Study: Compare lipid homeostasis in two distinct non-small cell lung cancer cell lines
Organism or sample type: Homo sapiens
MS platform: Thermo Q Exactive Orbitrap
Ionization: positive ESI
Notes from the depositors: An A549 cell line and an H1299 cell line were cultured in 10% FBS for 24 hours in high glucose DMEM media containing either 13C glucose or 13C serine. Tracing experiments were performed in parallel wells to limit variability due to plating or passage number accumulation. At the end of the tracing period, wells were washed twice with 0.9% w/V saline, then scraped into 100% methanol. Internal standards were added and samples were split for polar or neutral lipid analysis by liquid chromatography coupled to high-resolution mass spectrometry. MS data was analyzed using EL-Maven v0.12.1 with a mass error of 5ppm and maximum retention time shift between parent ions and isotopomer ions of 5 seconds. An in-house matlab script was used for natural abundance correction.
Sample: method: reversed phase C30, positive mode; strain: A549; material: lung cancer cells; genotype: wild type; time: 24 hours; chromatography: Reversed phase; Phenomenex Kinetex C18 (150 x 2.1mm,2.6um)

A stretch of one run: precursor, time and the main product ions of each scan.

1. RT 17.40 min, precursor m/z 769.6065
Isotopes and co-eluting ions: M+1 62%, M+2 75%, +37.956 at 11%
#Mass Int.
60.081 2
86.096 9
124.999 4
184.073 100
185.077 5

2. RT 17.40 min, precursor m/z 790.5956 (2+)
#Mass Int.
81.070 3
86.096 10
125.000 3
184.073 100
185.078 4
649.515 7

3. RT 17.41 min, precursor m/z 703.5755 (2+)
#Mass Int.
86.096 7
105.070 9
125.000 4
131.085 5
184.073 100
356.302 4
358.310 7
359.313 7
384.326 12
385.329 24
386.332 13
401.352 7
402.355 11
403.358 5

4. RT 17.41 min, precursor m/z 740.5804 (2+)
#Mass Int.
86.096 8
125.000 3
184.073 100
185.076 5

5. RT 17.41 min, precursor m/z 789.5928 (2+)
#Mass Int.
60.081 2
86.096 7
124.999 4
184.073 100
185.077 5

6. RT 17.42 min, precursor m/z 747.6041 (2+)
#Mass Int.
86.096 9
105.070 10
117.070 6
124.999 4
131.086 6
184.073 100
185.077 3
355.301 4
356.301 5
384.326 31
385.329 39
401.352 17
402.355 21
666.597 11

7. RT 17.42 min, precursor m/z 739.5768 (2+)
#Mass Int.
86.096 6
125.000 2
184.073 100
185.077 4

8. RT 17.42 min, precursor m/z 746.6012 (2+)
#Mass Int.
86.096 3
105.070 20
117.070 10
122.096 5
131.085 16
145.101 6
184.073 60
185.077 7
187.148 4
355.299 13
367.298 5
384.326 100
401.352 58
665.597 19

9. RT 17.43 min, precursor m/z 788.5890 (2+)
#Mass Int.
86.096 8
125.000 4
184.073 100
185.077 6
186.078 2

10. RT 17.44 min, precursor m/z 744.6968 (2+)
#Mass Int.
60.081 5
86.096 8
105.070 8
125.000 3
131.085 2
184.073 100
185.077 8
384.326 10
386.341 17
401.352 5
403.367 5

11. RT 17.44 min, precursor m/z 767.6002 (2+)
#Mass Int.
86.096 7
125.000 3
184.073 100
185.076 4

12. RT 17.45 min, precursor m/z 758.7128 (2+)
#Mass Int.
74.096 4
86.096 8
125.000 3
184.073 100

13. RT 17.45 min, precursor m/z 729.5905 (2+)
#Mass Int.
86.096 8
105.070 9
117.070 3
125.000 4
131.086 6
184.073 100
355.299 3
384.325 19
385.328 10
386.340 7
401.353 9
402.355 4
412.356 8
429.383 5

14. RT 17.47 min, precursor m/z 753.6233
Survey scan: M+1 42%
#Mass Int.
86.096 7
125.000 3
184.073 100
185.077 4

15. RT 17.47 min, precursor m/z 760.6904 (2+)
#Mass Int.
60.081 3
86.096 8
105.070 2
125.000 3
184.073 100
185.077 12
186.078 5
384.326 11
401.352 7
665.599 2

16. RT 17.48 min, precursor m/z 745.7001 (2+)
#Mass Int.
60.081 2
86.096 7
105.070 3
125.000 3
184.073 100
185.077 4
384.326 3
385.330 3
386.341 4
387.345 4

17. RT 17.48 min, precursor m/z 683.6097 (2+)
#Mass Int.
100.112 64
101.115 19
105.070 33
117.070 18
131.085 23
355.300 16
365.361 25
366.365 12
381.384 45
382.387 88
383.389 54
384.326 100
401.352 32
647.635 85

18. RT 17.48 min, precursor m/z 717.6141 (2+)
#Mass Int.
105.070 60
117.070 15
122.096 9
131.086 15
184.073 100
384.326 50
385.329 42
386.341 53
387.345 64
401.351 24
402.356 18
403.370 13
404.370 13
417.347 9

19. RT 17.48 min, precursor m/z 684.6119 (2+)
#Mass Int.
100.112 38
105.070 54
117.070 29
118.050 54
131.086 31
356.301 23
382.386 45
383.391 48
384.326 80
385.329 100
386.341 29
401.351 25
402.353 43
648.640 51

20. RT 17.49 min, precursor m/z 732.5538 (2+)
#Mass Int.
86.096 7
105.070 3
125.000 3
184.073 100
384.327 2
385.330 2
386.338 3
387.345 3
388.349 2

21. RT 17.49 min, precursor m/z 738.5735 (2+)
#Mass Int.
86.096 8
125.000 3
184.073 100
185.077 4

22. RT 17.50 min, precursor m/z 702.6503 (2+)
#Mass Int.
105.070 46
117.070 23
122.096 7
131.085 24
145.101 11
355.299 14
356.302 16
358.310 35
375.338 10
384.325 93
385.329 100
401.352 47
402.355 45
666.600 13

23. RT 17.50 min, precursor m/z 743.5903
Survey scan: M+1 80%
#Mass Int.
86.096 7
124.999 4
184.073 100
185.077 4

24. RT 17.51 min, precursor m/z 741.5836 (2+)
#Mass Int.
86.096 7
125.000 3
184.073 100
185.077 5

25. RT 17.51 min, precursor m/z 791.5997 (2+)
#Mass Int.
86.096 8
111.091 4
125.000 4
184.073 100
185.077 4

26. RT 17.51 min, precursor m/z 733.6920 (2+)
#Mass Int.
86.096 7
125.000 3
184.073 100
185.077 13

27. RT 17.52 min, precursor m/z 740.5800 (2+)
#Mass Int.
86.096 8
125.000 3
184.073 100
185.076 4

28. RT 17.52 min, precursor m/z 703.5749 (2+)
#Mass Int.
105.070 33
117.070 10
131.085 15
132.089 8
184.073 100
356.301 9
358.310 19
359.313 22
384.326 31
385.329 66
386.333 40
401.352 14
402.355 30
403.358 16

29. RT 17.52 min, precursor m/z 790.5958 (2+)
#Mass Int.
86.096 8
125.000 3
184.073 100
185.077 5

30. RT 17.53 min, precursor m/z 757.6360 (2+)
#Mass Int.
60.081 3
86.096 10
125.000 3
146.982 4
184.073 100
185.077 4
186.077 3
574.480 2

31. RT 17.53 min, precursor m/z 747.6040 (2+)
#Mass Int.
86.096 7
105.070 10
117.070 5
131.085 8
145.100 3
184.073 100
185.077 4
355.299 5
356.301 5
384.326 31
385.329 39
401.353 17
402.355 19
666.600 11

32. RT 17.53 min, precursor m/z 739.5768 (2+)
#Mass Int.
86.096 7
125.000 3
184.073 100
185.077 6

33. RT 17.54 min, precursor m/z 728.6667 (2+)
#Mass Int.
105.070 35
117.070 13
122.096 5
131.085 16
145.101 7
184.073 69
185.076 6
355.299 10
367.298 6
384.325 100
386.340 16
401.352 43
647.630 7
665.598 9

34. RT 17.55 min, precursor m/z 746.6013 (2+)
#Mass Int.
86.096 6
105.070 14
117.070 11
122.096 4
131.085 14
145.101 5
159.117 3
184.073 73
185.077 7
355.299 14
367.299 5
384.325 100
401.352 54
665.596 18

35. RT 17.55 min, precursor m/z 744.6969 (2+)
#Mass Int.
60.081 4
86.096 8
105.070 7
125.000 3
184.073 100
185.077 6
384.325 10
386.341 14
400.359 2
401.352 5
403.366 3

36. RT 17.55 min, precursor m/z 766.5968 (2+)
#Mass Int.
60.081 2
86.096 9
95.085 2
125.000 3
184.073 100
185.076 4
339.288 3
625.522 3

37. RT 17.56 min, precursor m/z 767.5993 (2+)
#Mass Int.
86.096 8
125.000 3
184.073 100
185.077 5

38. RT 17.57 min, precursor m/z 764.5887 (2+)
#Mass Int.
86.096 9
125.000 3
184.073 100
185.077 9
186.077 3

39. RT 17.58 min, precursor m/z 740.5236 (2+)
#Mass Int.
86.096 8
95.085 2
124.999 3
184.073 100
185.077 3
313.273 6
599.503 4

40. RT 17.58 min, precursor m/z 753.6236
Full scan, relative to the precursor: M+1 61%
#Mass Int.
86.096 8
125.000 3
184.073 100
185.076 4
326.318 4
612.546 4

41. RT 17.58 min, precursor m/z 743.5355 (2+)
#Mass Int.
86.096 8
125.000 3
184.073 100
185.077 6
316.283 3
602.513 4

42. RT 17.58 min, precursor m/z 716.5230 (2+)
#Mass Int.
69.070 12
81.070 16
83.086 12
95.085 13
105.070 47
121.101 10
184.073 90
185.077 10
355.299 10
384.326 59
386.341 100
401.352 27
403.368 20
575.503 55

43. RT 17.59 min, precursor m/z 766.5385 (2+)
#Mass Int.
67.054 4
69.070 3
81.070 3
86.096 8
91.054 4
93.070 2
95.086 4
105.070 2
119.085 3
125.000 4
184.073 100
185.077 4
339.289 10
625.519 9

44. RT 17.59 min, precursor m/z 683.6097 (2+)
#Mass Int.
100.112 59
101.115 16
105.070 35
117.070 16
131.085 22
355.297 13
365.360 17
366.363 14
381.384 44
382.386 87
383.390 57
384.326 100
401.352 33
647.634 83

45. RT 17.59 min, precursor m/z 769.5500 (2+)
#Mass Int.
86.096 8
95.085 2
125.000 4
184.073 100
185.076 4
342.299 5
628.530 4

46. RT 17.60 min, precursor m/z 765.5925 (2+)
#Mass Int.
86.096 9
125.000 3
184.073 100
185.077 6

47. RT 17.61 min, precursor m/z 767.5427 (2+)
#Mass Int.
81.070 2
86.096 7
125.000 3
184.073 100
185.077 4
339.288 3
340.293 3
626.523 4

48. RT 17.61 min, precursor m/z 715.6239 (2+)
#Mass Int.
86.096 7
125.000 4
184.073 100
185.077 3

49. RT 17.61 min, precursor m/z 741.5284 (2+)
#Mass Int.
86.096 8
125.000 2
184.073 100
185.077 6
313.274 2
600.507 3

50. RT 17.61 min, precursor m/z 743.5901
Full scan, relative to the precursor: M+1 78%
#Mass Int.
71.085 2
86.096 8
125.000 3
184.073 100
185.077 5
316.283 5
602.513 5

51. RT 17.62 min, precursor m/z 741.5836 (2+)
#Mass Int.
86.096 7
125.000 3
184.073 100
185.077 6
313.275 2
314.277 2
600.508 3

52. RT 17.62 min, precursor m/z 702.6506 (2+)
#Mass Int.
105.070 37
117.070 20
131.085 20
132.089 6
145.101 8
355.299 10
356.303 11
358.310 24
375.337 6
384.326 84
385.329 100
401.352 40
402.355 42
666.597 13

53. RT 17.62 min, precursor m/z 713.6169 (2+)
#Mass Int.
60.081 2
86.096 8
105.070 6
125.000 3
184.073 100
185.077 2
384.325 4
386.342 3
414.372 7

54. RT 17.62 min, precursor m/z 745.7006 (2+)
#Mass Int.
60.081 3
86.096 6
105.070 4
125.000 3
184.073 100
185.077 4
384.326 3
385.330 3
386.341 4
387.343 5
401.355 3

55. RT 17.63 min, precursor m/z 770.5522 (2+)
#Mass Int.
60.081 2
86.096 8
95.085 2
125.000 4
184.073 100
185.077 8
342.299 4
343.301 3
629.533 5

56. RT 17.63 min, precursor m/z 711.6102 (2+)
#Mass Int.
86.096 5
100.112 3
125.000 3
184.073 100
381.384 2
382.388 4
383.398 3
384.401 4
648.645 5

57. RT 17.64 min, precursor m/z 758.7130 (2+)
#Mass Int.
86.096 7
125.000 3
184.073 100

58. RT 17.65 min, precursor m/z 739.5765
#Mass Int.
86.096 7
125.000 3
184.073 100
185.077 7

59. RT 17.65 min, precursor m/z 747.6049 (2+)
#Mass Int.
86.096 7
105.070 21
117.070 11
131.085 15
145.101 6
184.073 100
185.077 5
355.299 9
356.302 10
384.326 62
385.329 77
401.352 36
402.355 47
666.601 27

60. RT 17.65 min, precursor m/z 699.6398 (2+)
#Mass Int.
105.070 72
117.070 13
122.096 11
131.085 19
145.101 5
355.299 8
382.308 9
384.325 70
386.340 12
398.339 6
399.335 7
400.357 100
401.353 23
417.392 10

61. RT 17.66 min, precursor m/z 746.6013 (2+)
#Mass Int.
86.096 3
105.070 18
117.070 10
122.096 3
131.085 14
143.086 2
145.101 5
184.073 33
187.148 2
355.299 15
367.299 5
384.325 100
401.352 56
665.596 17

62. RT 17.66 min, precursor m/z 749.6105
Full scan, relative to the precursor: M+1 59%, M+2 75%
#Mass Int.
86.096 9
125.000 4
184.073 100
185.077 5
385.329 6
386.335 4
402.356 2
403.360 2

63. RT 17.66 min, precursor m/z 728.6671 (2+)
#Mass Int.
86.096 9
105.070 30
117.069 10
131.086 18
184.073 79
185.077 7
355.299 14
367.300 7
384.326 100
386.340 14
401.352 41
545.503 5
647.631 5
665.593 11

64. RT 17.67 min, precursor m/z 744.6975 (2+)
#Mass Int.
60.081 6
86.096 8
105.070 21
117.070 5
122.096 4
131.085 5
184.073 100
185.077 6
384.326 29
386.341 29
400.357 24
401.352 14
403.367 7
417.386 5

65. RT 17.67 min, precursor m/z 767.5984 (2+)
#Mass Int.
67.054 5
69.070 4
81.070 5
86.096 9
91.054 4
95.086 5
119.085 3
121.101 3
124.999 3
184.073 100
185.077 5
339.289 7
340.293 6
626.522 11

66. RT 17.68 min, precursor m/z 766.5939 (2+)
#Mass Int.
67.054 11
69.070 12
81.070 13
83.085 10
86.096 9
91.054 8
93.070 8
95.085 16
109.101 8
119.086 9
121.101 9
184.073 100
339.289 32
625.517 26

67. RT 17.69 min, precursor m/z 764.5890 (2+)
#Mass Int.
86.096 8
125.000 3
184.073 100
185.077 8
186.078 3

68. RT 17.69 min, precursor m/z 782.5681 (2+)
#Mass Int.
86.096 8
125.000 4
184.073 100

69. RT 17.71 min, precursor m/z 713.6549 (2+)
#Mass Int.
86.096 8
105.070 15
117.069 3
125.000 3
131.086 4
184.073 100
185.077 3
384.325 10
386.341 11
412.357 6
414.372 15
429.382 2

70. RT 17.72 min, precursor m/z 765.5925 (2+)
#Mass Int.
86.096 8
125.000 2
184.073 100
185.077 5
580.531 3

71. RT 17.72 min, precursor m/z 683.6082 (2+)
#Mass Int.
100.112 42
101.115 12
105.070 34
117.070 14
117.138 9
131.085 22
355.300 13
365.360 17
381.383 29
382.386 65
383.390 42
384.326 100
401.352 29
647.634 69

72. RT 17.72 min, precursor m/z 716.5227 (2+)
#Mass Int.
67.054 8
81.070 12
83.085 9
95.085 14
105.070 39
121.101 9
131.085 10
184.073 100
185.076 11
384.325 45
386.341 85
401.352 22
403.367 17
575.503 47

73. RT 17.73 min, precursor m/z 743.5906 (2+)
#Mass Int.
59.061 3
86.096 8
124.999 3
184.073 100
185.077 5
602.518 3

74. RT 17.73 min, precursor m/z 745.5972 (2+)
#Mass Int.
60.081 3
86.096 8
105.070 6
125.000 3
184.073 100
185.077 5
384.325 7
385.328 6
386.341 5
387.344 6
400.360 3
401.356 7
402.355 3
604.526 5

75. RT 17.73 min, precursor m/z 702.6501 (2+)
#Mass Int.
105.070 40
117.070 20
122.096 6
131.085 24
132.089 6
145.101 9
355.299 14
356.303 16
358.310 26
384.325 88
385.329 100
401.352 39
402.355 46
666.601 11

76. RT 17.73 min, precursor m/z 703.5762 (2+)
#Mass Int.
105.070 29
106.073 9
117.070 10
131.085 12
184.073 100
356.303 8
358.309 15
359.312 14
384.325 30
385.329 56
386.332 33
401.352 11
402.355 20
403.359 13

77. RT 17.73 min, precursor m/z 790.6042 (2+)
#Mass Int.
86.096 9
125.000 4
184.073 100
185.077 6

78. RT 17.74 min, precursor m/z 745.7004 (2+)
#Mass Int.
60.081 4
86.096 7
95.085 3
105.070 6
124.999 3
184.073 100
185.077 5
384.326 9
385.328 6
386.342 7
387.344 8
401.356 7
402.356 3
604.527 8

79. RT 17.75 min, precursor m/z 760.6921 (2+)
#Mass Int.
60.081 2
86.096 8
105.070 2
125.000 3
184.073 100
185.077 14
186.077 5
384.325 10
401.352 5

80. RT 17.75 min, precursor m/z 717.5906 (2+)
#Mass Int.
60.081 2
86.096 8
105.070 7
125.000 3
184.073 100
384.325 6
385.329 3
386.340 4
387.344 5
401.352 3
576.505 6

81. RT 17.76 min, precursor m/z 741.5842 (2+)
#Mass Int.
86.096 9
125.000 3
184.073 100
185.077 5

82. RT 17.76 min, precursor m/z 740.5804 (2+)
#Mass Int.
60.081 2
86.096 7
125.000 3
184.073 100
185.077 4

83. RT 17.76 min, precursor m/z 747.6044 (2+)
#Mass Int.
86.096 9
105.070 16
117.070 11
131.085 14
145.101 4
184.073 100
185.077 10
355.300 6
356.302 10
384.325 58
385.329 71
401.352 33
402.356 39
666.600 22

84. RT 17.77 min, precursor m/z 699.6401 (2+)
#Mass Int.
105.070 61
117.070 14
122.096 11
131.085 15
145.101 6
184.073 17
355.298 8
382.310 9
384.326 73
386.342 6
399.336 7
400.358 100
401.352 27
417.391 12

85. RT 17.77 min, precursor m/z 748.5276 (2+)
#Mass Int.
67.054 15
79.054 13
91.054 12
93.070 14
105.070 15
184.073 100
185.077 13
266.284 14
364.260 14
384.326 17
385.273 44
385.328 33
386.332 21
402.356 16

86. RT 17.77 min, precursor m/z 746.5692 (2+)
#Mass Int.
86.096 8
95.085 3
105.070 16
117.070 10
122.096 3
125.000 3
131.085 12
145.101 5
184.073 75
355.298 13
367.300 5
384.326 100
401.352 55
665.598 17

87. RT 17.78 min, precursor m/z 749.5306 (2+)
#Mass Int.
67.054 2
81.070 3
86.096 8
91.054 3
93.070 3
125.000 3
184.073 100
385.273 4
385.329 2
386.276 5

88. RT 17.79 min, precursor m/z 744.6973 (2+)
#Mass Int.
60.081 6
86.096 7
105.070 17
117.070 3
131.086 5
184.073 100
185.077 8
355.299 3
384.326 27
386.341 30
400.358 12
401.352 12
403.369 8
603.523 6

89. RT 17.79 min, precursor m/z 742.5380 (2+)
#Mass Int.
58.065 5
67.054 4
69.070 4
81.070 7
83.085 3
86.096 9
95.085 7
109.101 4
124.999 4
184.073 100
185.077 5
384.326 3
386.341 5
601.518 21

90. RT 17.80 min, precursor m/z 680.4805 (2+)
#Mass Int.
57.070 5
100.112 2
383.140 10
439.203 40
495.266 100
551.328 49
607.391 29
663.453 7

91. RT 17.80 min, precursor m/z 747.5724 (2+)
#Mass Int.
86.096 8
105.070 12
117.070 8
131.085 9
145.101 4
184.073 100
185.077 11
355.299 7
356.302 6
384.326 40
385.329 46
401.352 23
402.355 25
666.601 13
